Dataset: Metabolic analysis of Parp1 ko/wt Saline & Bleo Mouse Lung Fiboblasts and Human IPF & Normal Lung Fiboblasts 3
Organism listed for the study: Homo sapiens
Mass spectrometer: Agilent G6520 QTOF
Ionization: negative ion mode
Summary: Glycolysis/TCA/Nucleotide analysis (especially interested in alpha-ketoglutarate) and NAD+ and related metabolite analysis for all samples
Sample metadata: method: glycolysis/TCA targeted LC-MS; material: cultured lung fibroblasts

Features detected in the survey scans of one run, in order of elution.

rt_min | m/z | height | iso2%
7.57 | 280.978 | 5.5e2 | -
7.57 | 481.962 | 5.0e2 | -
7.60 | 176.989 | 9.4e2 | -
7.60 | 329.092 | 4.4e2 | -
7.62 | 116.072 | 7.7e2 | -
7.62 | 118.968 | 5.2e2 | -
7.62 | 136.934 | 5.0e2 | -
7.62 | 469.943 | 4.6e2 | -
7.64 | 232.920 | 5.4e2 | -
7.64 | 192.956 | 5.0e2 | -
7.64 | 332.913 | 5.0e2 | -
7.64 | 201.038 | 4.9e2 | -
7.65 | 158.083 | 4.4e2 | -
7.67 | 884.007 | 8.0e2 | -
7.67 | 312.904 | 6.2e2 | -
7.67 | 968.996 | 6.0e2 | -
7.67 | 1006.973 | 4.4e2 | -
7.67 | 386.822 | 4.4e2 | -
7.69 | 286.103 | 5.1e2 | -
7.69 | 152.931 | 4.7e2 | -
7.70 | 999.015 | 6.5e2 | -
7.72 | 316.064 | 5.0e2 | -
7.72 | 174.055 | 4.6e2 | -
7.74 | 177.039 | 8.3e2 | -
7.74 | 225.077 | 5.8e2 | -
7.74 | 249.974 | 4.9e2 | -
7.75 | 828.987 | 5.5e2 | -
7.75 | 293.179 | 5.3e2 | -
7.75 | 282.250 | 4.8e2 | -
7.77 | 183.004 | 6.6e2 | -
7.77 | 386.816 | 4.3e2 | -
7.79 | 1046.005 | 7.8e2 | -
7.79 | 130.994 | 5.9e2 | -
7.79 | 1034.989 | 5.6e2 | -
7.79 | 311.168 | 4.9e2 | -
7.79 | 135.043 | 4.7e2 | -
7.80 | 603.959 | 7.2e2 | -
7.80 | 449.102 | 5.8e2 | -
7.80 | 262.060 | 5.7e2 | -
7.80 | 305.248 | 5.5e2 | -
7.80 | 989.014 | 4.8e2 | -
7.82 | 303.230 | 5.3e2 | -
7.82 | 481.963 | 5.3e2 | -
7.84 | 276.048 | 5.9e2 | -
7.85 | 249.976 | 5.0e2 | -
7.87 | 423.091 | 6.1e2 | -
7.87 | 1010.021 | 5.1e2 | -
7.87 | 387.018 | 5.0e2 | -
7.89 | 305.017 | 9.2e2 | -
7.89 | 1005.007 | 5.3e2 | -
7.89 | 118.967 | 4.5e2 | -
7.89 | 94.925 | 4.3e2 | -
7.90 | 271.155 | 5.1e2 | -
7.90 | 380.981 | 5.0e2 | -
7.92 | 250.039 | 9.1e2 | -
7.92 | 199.168 | 6.7e2 | -
7.92 | 969.005 | 6.6e2 | -
7.92 | 1006.987 | 5.0e2 | -
7.92 | 286.909 | 4.8e2 | -
7.92 | 1036.060 | 4.6e2 | -
7.94 | 435.079 | 8.1e2 | -
7.95 | 884.000 | 6.5e2 | -
7.95 | 209.067 | 5.6e2 | -
7.95 | 984.988 | 5.2e2 | -
7.95 | 345.005 | 4.3e2 | -
7.97 | 282.251 | 4.9e2 | -
7.97 | 279.229 | 4.4e2 | -
7.99 | 345.084 | 7.0e2 | -
7.99 | 194.906 | 5.6e2 | -
8.00 | 435.086 | 6.1e2 | -
8.02 | 978.976 | 9.5e2 | -
8.02 | 235.178 | 8.8e2 | -
8.02 | 469.943 | 6.8e2 | -
8.02 | 242.173 | 6.8e2 | -
8.02 | 215.033 | 4.8e2 | -
8.02 | 909.051 | 4.6e2 | -
8.04 | 340.992 | 7.0e2 | -
8.04 | 269.247 | 6.6e2 | -
8.04 | 150.936 | 6.6e2 | -
8.04 | 142.022 | 5.5e2 | -
8.04 | 449.095 | 5.0e2 | -
8.05 | 347.012 | 7.3e2 | -
8.05 | 305.247 | 4.8e2 | -
8.07 | 692.969 | 5.5e2 | -
8.07 | 593.974 | 4.7e2 | -
8.09 | 199.169 | 5.8e2 | -
8.10 | 171.101 | 7.8e2 | -
8.12 | 187.095 | 4.9e2 | -
8.14 | 968.997 | 5.8e2 | -
8.14 | 725.527 | 4.3e2 | -
8.15 | 693.972 | 9.4e2 | -
8.15 | 130.992 | 5.9e2 | -
8.15 | 113.019 | 5.7e2 | -
8.15 | 249.976 | 4.9e2 | -
8.17 | 293.174 | 7.3e2 | -
8.17 | 215.030 | 5.2e2 | -
8.17 | 311.166 | 4.6e2 | -
8.17 | 276.047 | 4.5e2 | -
8.19 | 174.990 | 9.1e2 | -
8.19 | 709.937 | 5.5e2 | -
8.20 | 305.019 | 8.5e2 | -
8.20 | 232.923 | 6.3e2 | -
8.20 | 435.086 | 6.2e2 | -
8.20 | 303.229 | 4.4e2 | -
8.24 | 269.247 | 8.1e2 | -
8.24 | 209.069 | 5.5e2 | -
8.24 | 192.960 | 4.4e2 | -
8.25 | 146.027 | 4.5e2 | -
8.25 | 230.988 | 4.4e2 | -
8.27 | 357.931 | 7.7e2 | -
8.27 | 423.088 | 6.2e2 | -
8.27 | 757.977 | 4.7e2 | -
8.29 | 417.073 | 7.5e2 | -
8.29 | 305.244 | 6.0e2 | -
8.29 | 387.014 | 5.8e2 | -
8.29 | 593.977 | 4.9e2 | -
8.30 | 177.039 | 7.9e2 | -
8.30 | 279.228 | 6.6e2 | -
8.30 | 181.006 | 6.0e2 | -
8.30 | 280.985 | 5.0e2 | -
8.32 | 603.953 | 6.2e2 | -
8.32 | 199.168 | 5.3e2 | -
8.32 | 271.081 | 4.4e2 | -
8.35 | 299.006 | 9.2e2 | -
8.35 | 999.015 | 6.5e2 | -
8.35 | 340.993 | 6.0e2 | -
8.35 | 211.067 | 4.7e2 | -
8.37 | 345.089 | 8.4e2 | -
8.39 | 347.012 | 8.1e2 | -
8.39 | 118.969 | 5.6e2 | -
8.39 | 969.002 | 5.3e2 | -
8.40 | 380.985 | 5.3e2 | -
8.40 | 279.232 | 4.9e2 | -
8.42 | 715.969 | 6.8e2 | -
8.42 | 828.988 | 5.8e2 | -
8.42 | 225.081 | 4.8e2 | -
8.42 | 1010.017 | 4.6e2 | -
8.44 | 994.030 | 6.5e2 | -
8.47 | 305.018 | 9.9e2 | -
8.47 | 1080.010 | 5.6e2 | -
8.49 | 435.080 | 8.5e2 | -
8.49 | 210.932 | 8.4e2 | -
8.50 | 136.891 | 6.5e2 | -
8.50 | 152.937 | 4.7e2 | -
8.52 | 884.013 | 4.5e2 | -
8.54 | 215.030 | 5.3e2 | -
8.55 | 305.024 | 9.8e2 | -
8.55 | 347.009 | 8.0e2 | -
8.55 | 968.994 | 6.0e2 | -
8.55 | 960.982 | 4.6e2 | -
8.55 | 983.239 | 4.6e2 | -
8.59 | 150.935 | 6.6e2 | -
8.59 | 469.942 | 4.5e2 | -
8.60 | 113.021 | 5.9e2 | -
8.60 | 293.177 | 5.8e2 | -
8.60 | 449.100 | 5.0e2 | -
8.60 | 194.905 | 4.9e2 | -
8.62 | 174.991 | 8.3e2 | -
8.62 | 279.232 | 6.0e2 | -
8.62 | 357.933 | 5.8e2 | -
8.62 | 380.993 | 5.2e2 | -
8.65 | 423.093 | 5.4e2 | -
8.65 | 796.024 | 5.4e2 | -
8.67 | 330.919 | 9.0e2 | -
8.67 | 312.906 | 5.4e2 | -
8.67 | 332.916 | 5.3e2 | -
8.67 | 197.806 | 5.2e2 | -
8.70 | 225.077 | 6.7e2 | -
8.70 | 242.174 | 5.8e2 | -
8.70 | 286.105 | 5.4e2 | -
8.72 | 199.166 | 5.5e2 | -
8.72 | 388.820 | 4.5e2 | -
8.74 | 177.039 | 6.7e2 | -
8.74 | 757.982 | 4.5e2 | -
8.74 | 960.970 | 4.5e2 | -
8.75 | 423.088 | 7.1e2 | -
8.75 | 232.926 | 6.6e2 | -
8.75 | 796.015 | 6.2e2 | -
8.77 | 262.060 | 6.1e2 | -
8.77 | 417.076 | 5.6e2 | -
8.79 | 271.155 | 6.9e2 | -
8.79 | 303.231 | 6.0e2 | -
8.79 | 152.933 | 4.8e2 | -
8.79 | 280.975 | 4.4e2 | -
8.80 | 116.072 | 8.5e2 | -
8.84 | 232.921 | 7.4e2 | -
8.84 | 195.029 | 6.2e2 | -
8.85 | 435.081 | 7.8e2 | -
8.85 | 177.035 | 6.0e2 | -
8.85 | 225.081 | 5.3e2 | -
8.85 | 158.081 | 5.3e2 | -
8.87 | 115.038 | 4.4e2 | -
8.89 | 136.933 | 6.5e2 | -
8.89 | 142.019 | 6.3e2 | -
8.90 | 253.213 | 9.9e2 | -
8.90 | 279.235 | 6.3e2 | -
8.92 | 941.000 | 5.9e2 | -
8.92 | 715.974 | 5.6e2 | -
8.92 | 113.020 | 5.5e2 | -
8.92 | 709.940 | 5.4e2 | -
8.92 | 276.051 | 5.2e2 | -
8.92 | 195.036 | 4.4e2 | -
8.94 | 316.061 | 6.3e2 | -
8.95 | 796.010 | 4.7e2 | -
8.97 | 269.244 | 7.2e2 | -
8.97 | 177.039 | 6.9e2 | -
8.97 | 262.061 | 5.8e2 | -
8.97 | 257.239 | 5.5e2 | -
8.97 | 242.177 | 5.0e2 | -
8.99 | 156.989 | 5.9e2 | -
8.99 | 311.171 | 5.6e2 | -
8.99 | 897.023 | 5.0e2 | -
9.00 | 223.018 | 7.3e2 | -
9.00 | 325.013 | 6.2e2 | -
9.00 | 183.004 | 6.1e2 | -
9.00 | 994.017 | 5.9e2 | -
9.00 | 357.928 | 5.6e2 | -
9.00 | 332.912 | 5.4e2 | -
9.00 | 312.907 | 5.3e2 | -
9.02 | 92.927 | 7.8e2 | -
9.02 | 180.998 | 6.5e2 | -
9.02 | 230.987 | 5.6e2 | -
9.02 | 757.976 | 4.4e2 | -
9.04 | 884.006 | 6.6e2 | -
9.04 | 715.967 | 5.2e2 | -
9.04 | 142.018 | 4.8e2 | -
9.05 | 603.956 | 6.1e2 | -
9.09 | 195.031 | 4.9e2 | -
9.10 | 223.022 | 5.8e2 | -
9.10 | 211.063 | 5.2e2 | -
9.10 | 136.890 | 5.0e2 | -
9.10 | 380.989 | 4.6e2 | -
9.12 | 269.246 | 7.1e2 | -
9.12 | 1046.005 | 6.4e2 | -
9.12 | 999.017 | 6.0e2 | -
9.12 | 982.376 | 4.5e2 | -
9.12 | 293.182 | 4.5e2 | -
9.15 | 176.989 | 9.1e2 | -
9.15 | 345.088 | 8.8e2 | -
9.15 | 271.085 | 6.3e2 | -
9.15 | 279.234 | 6.0e2 | -
9.17 | 276.047 | 6.8e2 | -
9.17 | 968.995 | 6.0e2 | -
9.17 | 185.151 | 5.4e2 | -
9.19 | 174.990 | 9.2e2 | -
9.19 | 199.167 | 6.1e2 | -
9.19 | 293.175 | 5.4e2 | -
9.20 | 280.980 | 5.3e2 | -
9.20 | 388.813 | 4.9e2 | -
9.20 | 150.934 | 4.6e2 | -
9.22 | 325.013 | 5.1e2 | -
9.24 | 347.006 | 5.7e2 | -
9.24 | 380.988 | 4.6e2 | -
9.24 | 1010.017 | 4.6e2 | -
9.27 | 796.020 | 6.5e2 | -
9.29 | 417.071 | 8.1e2 | -
9.29 | 279.229 | 6.2e2 | -
9.30 | 330.917 | 8.3e2 | -
9.30 | 130.992 | 5.8e2 | -
9.30 | 312.906 | 5.2e2 | -
9.32 | 199.171 | 6.2e2 | -
9.32 | 994.028 | 5.0e2 | -
9.32 | 909.061 | 4.4e2 | -
9.32 | 187.097 | 4.3e2 | -
9.34 | 230.982 | 6.0e2 | -
9.34 | 897.017 | 5.7e2 | -
9.35 | 387.018 | 6.4e2 | -
9.35 | 311.166 | 4.9e2 | -
9.37 | 269.245 | 8.3e2 | -
9.40 | 174.989 | 6.1e2 | -
9.40 | 174.952 | 4.8e2 | -
9.42 | 152.936 | 6.1e2 | -
9.42 | 118.969 | 5.6e2 | -
9.42 | 329.091 | 5.6e2 | -
9.42 | 757.979 | 5.3e2 | -
9.42 | 1045.995 | 4.5e2 | -
9.44 | 299.004 | 9.5e2 | -
9.44 | 340.995 | 6.3e2 | -
9.44 | 215.033 | 5.7e2 | -
9.45 | 136.889 | 5.0e2 | -
9.45 | 1034.993 | 4.4e2 | -
9.47 | 232.925 | 6.4e2 | -
9.49 | 130.089 | 7.2e2 | -
9.49 | 262.062 | 5.2e2 | -
9.52 | 417.067 | 5.3e2 | -
9.52 | 257.924 | 4.9e2 | -
9.54 | 715.974 | 6.0e2 | -
9.54 | 142.023 | 4.6e2 | -
9.54 | 449.096 | 4.3e2 | -
9.55 | 223.019 | 7.0e2 | -
9.55 | 293.176 | 5.8e2 | -
9.57 | 298.999 | 6.5e2 | -
9.57 | 380.988 | 5.0e2 | -
9.59 | 176.989 | 8.4e2 | -
9.59 | 1046.004 | 5.9e2 | -
9.59 | 262.064 | 5.7e2 | -
9.59 | 357.927 | 4.6e2 | -
9.60 | 152.002 | 9.3e2 | -
9.60 | 174.058 | 5.4e2 | -
9.60 | 388.818 | 4.8e2 | -
9.62 | 347.008 | 5.6e2 | -
9.62 | 211.067 | 5.3e2 | -
9.62 | 136.892 | 5.3e2 | -
9.62 | 199.165 | 4.8e2 | -
9.62 | 1010.022 | 4.6e2 | -
9.64 | 316.061 | 6.8e2 | -
9.64 | 1008.007 | 5.5e2 | -
9.64 | 136.932 | 4.7e2 | -
9.65 | 435.086 | 8.2e2 | -
9.69 | 249.974 | 7.5e2 | -
9.69 | 271.155 | 5.5e2 | -
9.69 | 332.912 | 5.2e2 | -
9.70 | 269.246 | 7.1e2 | -
9.70 | 305.246 | 6.2e2 | -
9.70 | 152.936 | 6.2e2 | -
9.74 | 330.919 | 9.8e2 | -
9.74 | 232.922 | 8.5e2 | -
9.74 | 423.093 | 6.2e2 | -
9.74 | 171.102 | 5.3e2 | -
9.74 | 276.048 | 5.3e2 | -
9.74 | 215.031 | 4.4e2 | -
9.75 | 352.852 | 4.5e2 | -
9.77 | 269.241 | 5.8e2 | -
9.79 | 345.087 | 8.4e2 | -
9.79 | 174.989 | 7.7e2 | -
9.79 | 312.906 | 6.0e2 | -
9.79 | 311.166 | 5.1e2 | -
9.79 | 305.249 | 4.7e2 | -
9.80 | 197.806 | 5.4e2 | -
9.80 | 185.151 | 4.6e2 | -
9.82 | 271.160 | 5.4e2 | -
9.82 | 230.983 | 5.1e2 | -
9.84 | 941.001 | 4.9e2 | -
9.85 | 388.129 | 4.8e2 | -
9.85 | 347.087 | 4.7e2 | -
9.85 | 187.098 | 4.5e2 | -
9.87 | 138.019 | 4.6e2 | -
9.89 | 709.940 | 5.9e2 | -
9.89 | 136.936 | 5.7e2 | -
9.90 | 129.092 | 7.8e2 | -
9.92 | 325.018 | 7.1e2 | -
9.92 | 209.071 | 6.1e2 | -
9.92 | 982.399 | 5.1e2 | -
9.92 | 183.005 | 4.6e2 | -
9.92 | 882.023 | 4.6e2 | -
9.92 | 181.002 | 4.3e2 | -
9.94 | 339.031 | 6.0e2 | -
9.95 | 177.041 | 7.2e2 | -
9.95 | 316.060 | 7.0e2 | -
9.95 | 276.053 | 5.5e2 | -
9.97 | 171.100 | 8.1e2 | -
9.97 | 230.988 | 5.0e2 | -
9.97 | 276.044 | 4.4e2 | -
9.99 | 982.326 | 8.5e2 | -
9.99 | 223.021 | 7.2e2 | -
9.99 | 989.015 | 5.1e2 | -
9.99 | 136.893 | 4.4e2 | -
10.00 | 192.957 | 6.0e2 | -
10.00 | 174.993 | 5.8e2 | -
10.00 | 115.039 | 4.7e2 | -
10.02 | 958.240 | 8.6e2 | -
10.02 | 142.020 | 6.2e2 | -
10.02 | 796.019 | 4.6e2 | -
10.04 | 330.915 | 6.5e2 | -
10.04 | 262.055 | 6.2e2 | -
10.04 | 981.676 | 4.4e2 | -
10.05 | 269.246 | 8.7e2 | -
10.05 | 909.051 | 5.1e2 | -
10.05 | 211.061 | 4.6e2 | -
10.07 | 388.816 | 4.8e2 | -
10.10 | 345.089 | 9.7e2 | -
10.12 | 199.170 | 6.7e2 | -
10.14 | 129.089 | 6.3e2 | -
10.15 | 94.924 | 5.9e2 | -
10.15 | 211.064 | 5.5e2 | -
10.15 | 225.076 | 5.5e2 | -
10.15 | 380.995 | 4.8e2 | -
10.17 | 1005.972 | 9.6e2 | -
10.17 | 347.087 | 4.6e2 | -
10.19 | 316.060 | 5.2e2 | -
10.20 | 230.984 | 4.8e2 | -
10.22 | 417.066 | 5.8e2 | -
10.22 | 388.127 | 5.6e2 | -
10.22 | 305.244 | 4.7e2 | -
10.22 | 150.934 | 4.3e2 | -
10.24 | 435.082 | 7.8e2 | -
10.24 | 173.956 | 4.8e2 | -
10.25 | 856.978 | 9.4e2 | -
10.25 | 1045.998 | 6.3e2 | -
10.25 | 982.389 | 5.6e2 | -
10.25 | 195.809 | 5.0e2 | -
10.25 | 156.988 | 4.4e2 | -
10.27 | 208.069 | 9.6e2 | -
10.27 | 232.925 | 7.4e2 | -
10.27 | 332.915 | 7.1e2 | -
10.27 | 183.003 | 5.6e2 | -
10.27 | 286.911 | 4.9e2 | -
10.29 | 347.009 | 9.2e2 | -
10.29 | 330.921 | 6.9e2 | -
10.29 | 693.971 | 6.5e2 | -
